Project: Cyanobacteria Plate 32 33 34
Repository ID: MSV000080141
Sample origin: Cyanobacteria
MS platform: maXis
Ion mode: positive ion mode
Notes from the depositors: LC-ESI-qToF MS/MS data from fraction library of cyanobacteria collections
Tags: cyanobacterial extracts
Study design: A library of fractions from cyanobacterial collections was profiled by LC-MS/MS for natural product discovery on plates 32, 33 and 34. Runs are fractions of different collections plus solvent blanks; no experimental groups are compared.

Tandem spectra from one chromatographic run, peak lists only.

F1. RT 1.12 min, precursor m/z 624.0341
vs over 50%: 622.029
m 5 to 20%: 540.007	558.014	477.984	393.970	475.991
w up to 5%: 311.950	541.006	415.979	333.950	186.959	374.966	351.964	287.946	413.975	476.995

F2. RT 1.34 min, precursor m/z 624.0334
vs over 50%: 622.028
m 5 to 20%: 393.977	540.005	455.986	413.974	475.992	477.990	287.947
w up to 5%: 351.959	289.943	541.009	558.013	330.021	621.265

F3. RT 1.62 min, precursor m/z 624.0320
vs over 50%: 622.029
m 5 to 20%: 540.008	622.102	455.984	331.954	477.986	393.971	475.999
w up to 5%: 289.942	351.961	413.982	391.972	168.001

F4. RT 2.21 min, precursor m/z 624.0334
vs over 50%: 622.030
m 5 to 20%: 540.002	558.016	331.954	455.986	624.027	475.990	353.952	477.989	413.975
w up to 5%: 415.972	393.973	274.932	290.006	212.915	371.970	243.945	349.956

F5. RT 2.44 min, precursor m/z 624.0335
vs over 50%: 622.029
m 5 to 20%: 540.009	457.977	477.985	475.992	393.971	455.990	289.944
w up to 5%: 413.973	333.948	245.939	331.957	622.108	349.956	624.028	332.940	351.961	558.010

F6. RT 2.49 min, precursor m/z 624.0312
vs over 50%: 622.029
m 5 to 20%: 393.967	540.006	455.983	558.016	475.995	331.951	477.992	413.972	289.939
w up to 5%: 311.952	415.964	291.931	245.934	212.915	351.961

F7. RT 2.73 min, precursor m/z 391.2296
vs over 50%: 391.229
m 5 to 20%: 197.117	185.114	137.096	149.025	219.099	227.090	167.035	389.214	389.142	179.105
w up to 5%: 121.030

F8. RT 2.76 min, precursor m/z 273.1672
vs over 50%: 197.117	273.165
s 20 to 50%: 179.106	133.099
m 5 to 20%: 161.099	135.115	198.120	151.077	182.105	242.100	235.068	219.091	180.112	155.072	271.097

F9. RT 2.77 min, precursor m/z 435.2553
vs over 50%: 435.255
m 5 to 20%: 433.242
w up to 5%: 237.111	239.102	271.107	172.104	187.137	159.077	215.150	241.144

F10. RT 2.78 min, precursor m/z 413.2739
vs over 50%: 219.099	185.115	253.105
m 5 to 20%: 220.104	172.098	186.120	109.102	197.114	237.113	133.086	175.097	251.119	238.116	198.116	411.159	249.105	193.087
w up to 5%: 272.089

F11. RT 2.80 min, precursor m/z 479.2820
vs over 50%: 479.283
m 5 to 20%: 477.270	283.082	253.106	105.068	185.109	265.102	109.105	177.095	209.104	343.136

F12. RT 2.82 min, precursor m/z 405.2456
vs over 50%: 405.245
m 5 to 20%: 403.220	185.114	219.063	145.100	159.079	340.177
w up to 5%: 369.149	153.052	247.095	109.100	386.168

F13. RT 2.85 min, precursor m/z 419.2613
vs over 50%: 419.261
m 5 to 20%: 341.118	185.115	137.059	417.245	342.129	363.182	227.083
w up to 5%: 187.119	253.107	304.146

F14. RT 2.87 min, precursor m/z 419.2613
vs over 50%: 419.262
s 20 to 50%: 341.120	417.244
m 5 to 20%: 342.122	267.083	185.116	173.101	195.067	417.194	242.098	194.115	109.102

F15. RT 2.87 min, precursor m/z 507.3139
vs over 50%: 507.314
m 5 to 20%: 267.121	342.122	341.121	291.116	137.099	159.080
w up to 5%: 390.085	205.080	213.090	505.285

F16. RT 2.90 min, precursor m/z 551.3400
vs over 50%: 551.341
m 5 to 20%: 341.122	321.131	193.084	536.315	549.266	549.326	235.056	153.058	267.120	267.085	307.110	548.151	257.126

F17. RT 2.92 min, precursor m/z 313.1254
vs over 50%: 313.126
m 5 to 20%: 209.078	213.072	237.110	311.112	105.033	149.102	311.148
w up to 5%: 149.061	177.092	105.070	123.078	133.102	144.095	153.065

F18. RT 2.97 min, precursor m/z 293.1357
vs over 50%: 293.135
m 5 to 20%: 291.151	131.088	264.088	121.063	135.079	173.084
w up to 5%: 153.089	233.156	291.244	119.072	175.111

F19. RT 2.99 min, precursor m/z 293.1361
vs over 50%: 293.134
m 5 to 20%: 167.106	275.129	219.064	291.187	119.088	105.068	151.072	170.101	191.067	277.159
w up to 5%: 153.089	157.092	129.070	135.079	190.063	106.073

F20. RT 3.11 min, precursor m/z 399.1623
vs over 50%: 399.164
m 5 to 20%: 105.068	170.115	295.113	143.086	361.252	115.051
w up to 5%: 209.079	131.086	114.130	300.114	160.076	213.074	397.216	299.106	211.099	161.057	321.119

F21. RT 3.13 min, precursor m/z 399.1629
vs over 50%: 399.163
m 5 to 20%: 397.198	149.095	114.130	185.103	211.143	213.073	147.079
w up to 5%: 229.119	295.113	161.094	135.079	209.077	173.133	159.121

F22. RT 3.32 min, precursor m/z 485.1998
vs over 50%: 485.198
m 5 to 20%: 295.113	299.109	381.157	195.060	216.176	385.147	213.077	281.096
w up to 5%: 209.082	161.109	271.100

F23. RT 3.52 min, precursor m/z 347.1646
vs over 50%: 135.080
s 20 to 50%: 107.049	147.081	347.161	241.122
m 5 to 20%: 253.121	213.091	136.085	227.108	105.068	141.072	242.123	271.095	119.049	345.150	254.125
w up to 5%: 267.082	329.211

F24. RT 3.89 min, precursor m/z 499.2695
vs over 50%: 499.270
w up to 5%: 189.092	201.056	355.187	157.103	453.199	269.136	253.121

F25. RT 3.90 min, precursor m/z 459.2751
vs over 50%: 115.075	229.143
s 20 to 50%: 189.095
m 5 to 20%: 171.081	343.208	129.036	97.066	231.143	345.205	230.144	190.101	417.230	116.080

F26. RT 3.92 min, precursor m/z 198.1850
vs over 50%: 198.185
m 5 to 20%: 181.123	155.083	125.059
w up to 5%: 182.108

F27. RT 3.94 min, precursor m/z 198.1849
vs over 50%: 198.184
m 5 to 20%: 181.122	167.106

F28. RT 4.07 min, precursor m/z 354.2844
vs over 50%: 103.075	175.131
s 20 to 50%: 354.285
m 5 to 20%: 119.069	163.130	104.080	176.140	163.157	303.191	317.253	185.134

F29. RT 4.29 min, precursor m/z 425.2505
vs over 50%: 349.197	425.250
m 5 to 20%: 350.200
w up to 5%: 351.212	137.060	349.153	383.200	407.293

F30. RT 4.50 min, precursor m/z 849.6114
vs over 50%: 579.393	309.173	327.184
s 20 to 50%: 291.162	580.394	345.196
m 5 to 20%: 328.187	310.175	581.395	292.165	561.382	311.177
w up to 5%: 346.193	313.167	350.199

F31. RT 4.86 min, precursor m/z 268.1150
vs over 50%: 155.106	223.205
s 20 to 50%: 141.127
m 5 to 20%: 224.209	156.110	251.199	123.119
w up to 5%: 113.098	233.191	142.130	133.103

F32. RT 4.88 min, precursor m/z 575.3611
vs over 50%: 291.193
s 20 to 50%: 575.359	292.195	343.178
m 5 to 20%: 307.163	309.204	325.169	326.173	344.182	307.227	149.098
w up to 5%: 310.207	308.170

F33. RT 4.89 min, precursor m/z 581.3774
vs over 50%: 313.175
s 20 to 50%: 314.176	291.192	292.196
m 5 to 20%: 293.202	315.197	561.366	317.208	331.185	310.194
w up to 5%: 309.203

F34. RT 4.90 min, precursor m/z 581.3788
vs over 50%: 313.176
s 20 to 50%: 291.194
m 5 to 20%: 292.196	314.178	315.190	331.186	561.266	187.110
w up to 5%: 309.201

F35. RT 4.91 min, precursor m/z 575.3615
vs over 50%: 291.193
s 20 to 50%: 575.362	325.166	343.179	307.164
m 5 to 20%: 292.197	326.170	308.173	309.204	344.186	306.243

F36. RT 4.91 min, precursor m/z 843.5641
vs over 50%: 575.362
s 20 to 50%: 343.178	325.169	576.365
m 5 to 20%: 307.158	577.367	344.183	326.173
w up to 5%: 313.175	308.160

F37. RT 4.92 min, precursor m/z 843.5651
vs over 50%: 575.361
s 20 to 50%: 343.178	576.365	325.169
m 5 to 20%: 307.157	577.369	344.180
w up to 5%: 326.173

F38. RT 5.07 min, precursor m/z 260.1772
vs over 50%: 260.177
m 5 to 20%: 218.167	219.174	182.191	145.081

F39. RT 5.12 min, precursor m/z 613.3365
vs over 50%: 613.336
m 5 to 20%: 341.208	339.192	149.091	323.199
w up to 5%: 291.194	343.222	344.231	497.269	347.215	292.195

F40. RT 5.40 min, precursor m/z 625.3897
vs over 50%: 625.392
s 20 to 50%: 622.027
m 5 to 20%: 357.204	623.027	291.189	358.211
w up to 5%: 477.988	455.984	245.936	125.993	623.434	540.003	621.441	541.009	254.103	353.961	393.970

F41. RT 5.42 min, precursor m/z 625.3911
vs over 50%: 625.394
s 20 to 50%: 622.028
m 5 to 20%: 623.032	605.424
w up to 5%: 540.001	357.196	287.138	155.079	332.931	513.270	358.211	277.214	329.963	477.991	455.991	375.195	622.446	199.093

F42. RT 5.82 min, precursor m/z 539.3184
vs over 50%: 539.319
s 20 to 50%: 537.341

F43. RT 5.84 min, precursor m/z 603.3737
vs over 50%: 129.090	115.075	229.143	261.169
s 20 to 50%: 147.101	375.237	243.158	343.212	489.304
m 5 to 20%: 457.278	262.173	357.226	230.147	130.095	376.240	490.306	603.369	244.161

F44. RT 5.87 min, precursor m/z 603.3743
vs over 50%: 115.076	261.170	129.091	229.143	375.237	147.102
s 20 to 50%: 243.158	343.211	489.307
m 5 to 20%: 211.132	357.227	457.274	361.235	130.093	262.171	230.148	116.080	376.243

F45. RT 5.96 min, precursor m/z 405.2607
vs over 50%: 405.261
w up to 5%: 156.171

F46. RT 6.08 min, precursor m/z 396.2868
vs over 50%: 396.287
m 5 to 20%: 321.240	296.294	317.207
w up to 5%: 135.085

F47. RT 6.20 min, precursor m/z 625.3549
vs over 50%: 625.357
s 20 to 50%: 622.029	623.028
m 5 to 20%: 623.375	179.110	547.228	383.199	84.100	559.020	301.144	331.955	539.995	348.297	475.995	477.985	455.994	329.171
w up to 5%: 623.314

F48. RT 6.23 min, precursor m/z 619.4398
vs over 50%: 619.437	540.006
s 20 to 50%: 477.991	558.011	371.967	289.944	393.970	391.982
m 5 to 20%: 455.985	411.984	475.991

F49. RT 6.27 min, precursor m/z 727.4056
vs over 50%: 727.405
s 20 to 50%: 725.445
m 5 to 20%: 613.366	421.226	612.359	273.143
w up to 5%: 481.254	288.158	383.195

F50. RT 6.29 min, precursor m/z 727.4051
vs over 50%: 727.404
s 20 to 50%: 725.440
m 5 to 20%: 612.358	595.325	613.368
w up to 5%: 711.428	261.155	191.105	515.305	436.254	287.167	288.162	543.311

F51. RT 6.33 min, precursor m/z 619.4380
vs over 50%: 619.436	540.007
s 20 to 50%: 475.990	558.012	331.950
m 5 to 20%: 452.283	245.935	351.957	413.979	319.221	477.989	244.137	393.973

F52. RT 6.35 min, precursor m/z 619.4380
vs over 50%: 619.436
s 20 to 50%: 540.011	478.001	375.242	393.966	476.000	413.981	617.429	373.972
m 5 to 20%: 317.207	291.940	415.972	541.011	558.011	331.951	455.988	289.942	168.003

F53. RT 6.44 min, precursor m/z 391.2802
vs over 50%: 391.283
m 5 to 20%: 149.023	195.124	359.217	377.323	389.263
w up to 5%: 353.199

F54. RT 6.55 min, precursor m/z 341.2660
vs over 50%: 341.267
m 5 to 20%: 137.059
w up to 5%: 277.191

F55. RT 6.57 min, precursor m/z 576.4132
vs over 50%: 576.416	574.393
s 20 to 50%: 309.204	472.333
m 5 to 20%: 399.455	471.327	147.083	135.086

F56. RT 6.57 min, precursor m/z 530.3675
vs over 50%: 530.369
s 20 to 50%: 315.176	427.305	133.084	165.094	121.063
m 5 to 20%: 233.189	428.304	227.120	510.420	172.099	195.115	278.228

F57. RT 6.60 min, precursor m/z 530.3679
vs over 50%: 530.368
s 20 to 50%: 427.302	121.064	133.085	315.178
m 5 to 20%: 165.090	428.308	233.193	511.411	209.119	159.115	177.108	271.262	147.081	319.224	148.088	510.407	254.099

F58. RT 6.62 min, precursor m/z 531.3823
vs over 50%: 531.384
m 5 to 20%: 315.180	165.089	172.097	427.304
w up to 5%: 529.379	512.425

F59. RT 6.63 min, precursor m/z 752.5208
vs over 50%: 751.519	752.521

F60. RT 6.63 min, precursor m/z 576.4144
vs over 50%: 576.413
m 5 to 20%: 574.389	173.093	309.209	93.071	423.282

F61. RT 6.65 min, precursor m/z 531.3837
vs over 50%: 531.384
m 5 to 20%: 315.176	265.176	173.096	135.080	309.207	363.250	428.307	427.308	266.175	133.084
w up to 5%: 233.188

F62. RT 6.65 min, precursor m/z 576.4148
vs over 50%: 576.416
s 20 to 50%: 309.208	574.397
m 5 to 20%: 135.078	121.063	165.091

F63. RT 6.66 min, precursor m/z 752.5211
vs over 50%: 752.525
m 5 to 20%: 748.586

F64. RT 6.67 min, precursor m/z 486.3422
vs over 50%: 486.343	271.153
s 20 to 50%: 383.278
m 5 to 20%: 272.156	121.065	384.281	165.092	147.079
w up to 5%: 233.191	163.109	122.071	133.083	177.114	183.102	407.274	483.317	149.130	104.070

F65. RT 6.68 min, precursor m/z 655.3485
vs over 50%: 655.346
m 5 to 20%: 641.488	653.367	133.086	251.190	593.887
w up to 5%: 188.116	428.274	459.282	177.111	595.325

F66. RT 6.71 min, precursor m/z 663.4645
vs over 50%: 663.465
m 5 to 20%: 660.511
w up to 5%: 173.136

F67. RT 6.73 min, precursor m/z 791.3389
vs over 50%: 791.339	789.340
s 20 to 50%: 678.253	676.256
m 5 to 20%: 679.258	677.262	234.110	352.053	354.049
w up to 5%: 680.264	347.189	490.249

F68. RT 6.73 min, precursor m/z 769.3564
vs over 50%: 769.356	767.357
s 20 to 50%: 228.160	297.219	325.211	212.129	194.117	184.133
m 5 to 20%: 456.304	195.117	166.121	304.074	213.129	438.289	332.067	229.160	302.071	326.218

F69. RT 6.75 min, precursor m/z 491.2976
vs over 50%: 491.298
w up to 5%: 379.172	488.361	273.159	230.079	199.094	213.072	257.097	489.362	243.115	153.058	380.173	419.212	258.099	169.050	198.089	185.129	267.207

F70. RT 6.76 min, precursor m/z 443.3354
vs over 50%: 443.335
s 20 to 50%: 227.127
m 5 to 20%: 165.094	121.066	211.148	135.067	147.076	228.133	404.070
w up to 5%: 163.109

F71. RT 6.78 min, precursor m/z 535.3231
vs over 50%: 535.324
m 5 to 20%: 532.389	533.386	265.176

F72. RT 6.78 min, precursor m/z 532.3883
vs over 50%: 532.388	530.368
s 20 to 50%: 265.180
m 5 to 20%: 169.046

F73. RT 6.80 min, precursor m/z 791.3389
vs over 50%: 791.337	789.338	676.254
s 20 to 50%: 678.255	677.256
m 5 to 20%: 679.257	133.085	352.054	234.107	579.203	347.199	490.260	581.204	773.549	354.049
w up to 5%: 691.292	680.265	154.080

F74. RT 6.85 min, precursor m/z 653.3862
vs over 50%: 653.386
m 5 to 20%: 619.369	407.231	522.319	221.084	651.317
w up to 5%: 383.200	612.343	157.117	641.482	147.048
